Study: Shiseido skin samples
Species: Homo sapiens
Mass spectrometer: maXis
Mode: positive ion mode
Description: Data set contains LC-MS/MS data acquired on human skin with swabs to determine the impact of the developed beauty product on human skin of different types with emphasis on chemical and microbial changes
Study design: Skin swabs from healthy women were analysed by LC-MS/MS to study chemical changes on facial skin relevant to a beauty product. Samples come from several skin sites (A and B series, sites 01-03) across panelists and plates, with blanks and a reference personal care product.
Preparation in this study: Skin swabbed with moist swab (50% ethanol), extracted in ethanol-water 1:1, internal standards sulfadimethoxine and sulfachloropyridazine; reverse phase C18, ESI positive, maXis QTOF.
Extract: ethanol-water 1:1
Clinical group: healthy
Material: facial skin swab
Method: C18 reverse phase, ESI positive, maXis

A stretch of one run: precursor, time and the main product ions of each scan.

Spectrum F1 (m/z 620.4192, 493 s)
620.4106:100 617.9307:5 118.0987:2 195.1259:2 89.0624:2 111.1257:2 372.8601:2 376.2596:2 457.8690:2 375.2018:2 402.8081:2 312.2657:2 309.3018:2 482.7577:2 133.0817:2 370.8862:2 254.2455:2 576.7940:2 369.3103:2 609.4310:2 377.2108:2 539.4066:2 283.1805:2 358.2654:2 437.2297:2 177.0110:2 311.2332:2 487.3351:2

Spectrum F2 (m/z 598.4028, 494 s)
598.3964:100 144.0819:2 133.0864:2 333.1938:2 225.1345:2 547.4538:2 265.1581:2 385.1141:1 409.3558:1 416.8246:1 560.7358:1 175.0353:1 595.9265:1 596.8735:1 441.3004:1 450.3105:1 479.3366:1 109.0987:1 129.0917:1 377.2180:1 587.9282:1 283.1792:1 349.1815:1

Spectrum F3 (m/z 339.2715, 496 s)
339.2676:100 337.0947:10 112.1142:8 320.8611:7 296.2946:5 308.9093:5 119.0714:4 335.9432:4 280.1250:1

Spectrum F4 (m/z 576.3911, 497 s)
576.3832:100 574.4098:20 186.1360:9 142.0877:9 287.1426:8 529.3566:8 422.9413:8 565.3848:8 573.3994:8 442.7845:8 573.4683:7 290.1380:7 573.9029:7 527.3087:7 337.3221:6 462.2363:6 561.3516:5 573.0702:4 117.0911:4 569.3730:4 160.0499:3 464.7133:3 312.2912:3 515.3670:2

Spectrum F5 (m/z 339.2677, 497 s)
339.2721:100 284.8405:42 189.1307:28 337.1070:28 276.8620:20 315.8714:15

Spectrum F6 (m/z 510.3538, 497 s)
373.7284:100 243.1509:88 238.9542:86 314.7409:75 390.8393:65 386.8790:64 341.3153:63 161.1150:62 495.4825:61 133.0853:57 173.0795:56 239.1707:55 422.8308:52 139.1459:50 341.3538:46 367.3248:46 500.8615:46 444.8251:43 445.7629:42 433.3064:39 419.2230:30

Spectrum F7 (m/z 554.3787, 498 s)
554.3790:100 539.0154:22 251.2297:20 552.3528:20 419.2259:16 398.8143:14 518.7327:14 529.4840:14 524.7531:13 444.7869:12 494.7125:12 271.0946:10 283.2992:10 537.5003:9 522.3890:5 286.2460:3

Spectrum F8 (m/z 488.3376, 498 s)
488.3340:100 233.1139:83 282.8287:33 106.0722:31 89.0606:31 177.1121:30 133.0923:27 148.9825:27 171.0408:26 468.8068:26 349.1398:24 394.8556:23 232.1419:23 481.2698:23 298.8835:20 390.8012:16 252.9780:16 295.2961:13 376.8873:10 486.1496:9 439.9460:9 243.1168:6 485.5446:3 486.8164:3

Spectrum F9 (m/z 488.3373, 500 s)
478.3432:100 442.8726:87 233.1170:85 377.2090:68 477.8704:67 421.2298:63 284.1886:62 485.8296:60 413.2078:55 477.3401:55 470.4103:52 341.3475:51 486.8022:28 467.3509:25

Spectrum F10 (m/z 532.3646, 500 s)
532.3575:100 529.3762:28 456.7784:22 344.8639:17 451.7368:16 147.1169:15 529.8814:12 337.3047:12 415.3261:12 450.8115:12 255.2026:11 324.8068:10 527.7727:10 493.9896:9 386.8069:8 466.7174:7 249.1445:6

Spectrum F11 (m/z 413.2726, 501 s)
413.2691:100 411.3368:12 301.1445:10 170.9962:9 121.0691:8 189.0204:7 392.1400:6 397.4283:6 298.8711:6 368.8610:6 300.8817:5 278.9008:5 370.2263:5 411.1672:4 122.9910:4 411.3755:4 411.4142:3 86.9268:3

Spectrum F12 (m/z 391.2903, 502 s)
149.0229:100 113.1357:24 133.1088:23 149.0441:18 389.3053:14 222.9070:13 389.2461:13 372.2052:11

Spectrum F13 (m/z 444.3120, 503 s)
444.3097:100 222.1222:34 302.8557:34 426.7969:31 437.8032:30 89.0619:28 418.8532:26 162.9089:23 374.8124:19 306.9781:18 269.1384:16 442.2919:16 280.0080:10 397.4792:9 255.2182:9 389.3185:9 387.9533:8 266.1825:8 218.9310:4

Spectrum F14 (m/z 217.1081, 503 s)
217.1044:100 200.9294:14 135.6649:2

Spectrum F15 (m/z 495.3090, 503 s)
495.3016:100 493.3674:32 158.9706:31 291.1591:31 322.8630:17 117.0876:17 493.3225:16 458.7984:16 226.9442:14 355.2121:12 492.5127:11 424.8902:11 492.3748:10 438.8150:9 379.8936:7 476.8175:6 461.5563:5 300.8856:5

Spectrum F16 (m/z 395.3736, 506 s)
393.2188:100 162.9069:88 241.1971:85 107.9638:78 147.1176:67 379.1790:66 207.0069:61 159.1186:52 277.0878:51 307.1920:48 253.1921:47 339.1450:44 290.8666:38 352.3373:28 186.8423:17

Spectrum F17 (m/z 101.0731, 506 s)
101.0707:100

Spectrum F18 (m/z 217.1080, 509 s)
217.1043:100 200.9278:25 80.9510:20

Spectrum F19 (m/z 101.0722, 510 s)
101.0697:100

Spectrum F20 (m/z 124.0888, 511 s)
124.0878:100 123.0881:20 124.0381:6

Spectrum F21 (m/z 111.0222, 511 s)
108.5206:100 98.9656:34

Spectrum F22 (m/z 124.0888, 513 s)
124.0876:100 83.0645:3

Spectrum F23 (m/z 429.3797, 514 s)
429.3746:100 158.9671:7 369.1100:7 287.2084:6 427.3830:6 369.3134:6 252.2697:5 226.9667:5 207.1382:5 227.1796:5 427.3628:5 355.3067:5 341.8392:4 411.3483:4 387.2570:4 160.0287:4 325.0770:4 393.3331:4 96.0902:3 266.0998:3 426.9448:3 173.1315:3 427.2938:3 319.2675:1

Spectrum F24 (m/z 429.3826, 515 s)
411.3721:100 211.1461:93 427.3414:90 253.1870:78 216.1885:69 161.1002:67 363.8533:65 175.1136:65 412.3486:60 309.2796:59 393.3456:54 226.9436:53 369.0891:53 400.8411:41 297.1941:39 415.1188:36

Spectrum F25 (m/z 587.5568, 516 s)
452.6961:100 171.1021:77 549.3978:76 523.7137:74 430.8632:73 404.7547:72 414.3902:69 569.4952:69 460.3657:67 229.1013:65 190.9048:62 542.7374:56 178.0673:51 585.6017:46 455.3789:41 520.2624:41 381.3613:39 492.0405:34 551.8370:16

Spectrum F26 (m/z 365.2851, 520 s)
98.9847:100 300.8912:51 184.8895:26 252.8717:19 301.9031:16 173.0050:15 285.8129:15 141.1633:13

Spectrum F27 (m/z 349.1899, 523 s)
264.0124:100 347.2092:89 301.8889:77 322.8914:56 324.6706:36 325.3345:23

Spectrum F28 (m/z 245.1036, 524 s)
245.1072:100 124.0861:38 206.1378:22 184.8896:10 204.1076:8 169.9599:5

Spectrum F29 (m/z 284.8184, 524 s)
240.9180:100 279.9017:44 82.9507:43 283.2614:41 222.9048:35 261.8977:34 228.8908:8

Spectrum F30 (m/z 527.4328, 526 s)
527.4271:100 525.3773:3 525.4137:3 90.9889:3 462.8184:3 273.1216:2 343.8598:2 354.2308:2 432.8491:2 462.7708:2 211.2067:2 396.4283:2 240.8521:2 369.3097:2 524.9805:2 190.9038:2 445.7606:2 432.8123:1 444.7397:1 519.3359:1 482.7490:1 478.7303:1 357.1392:1 324.8016:1 524.9067:1 261.1530:1 412.7943:1 209.9028:1
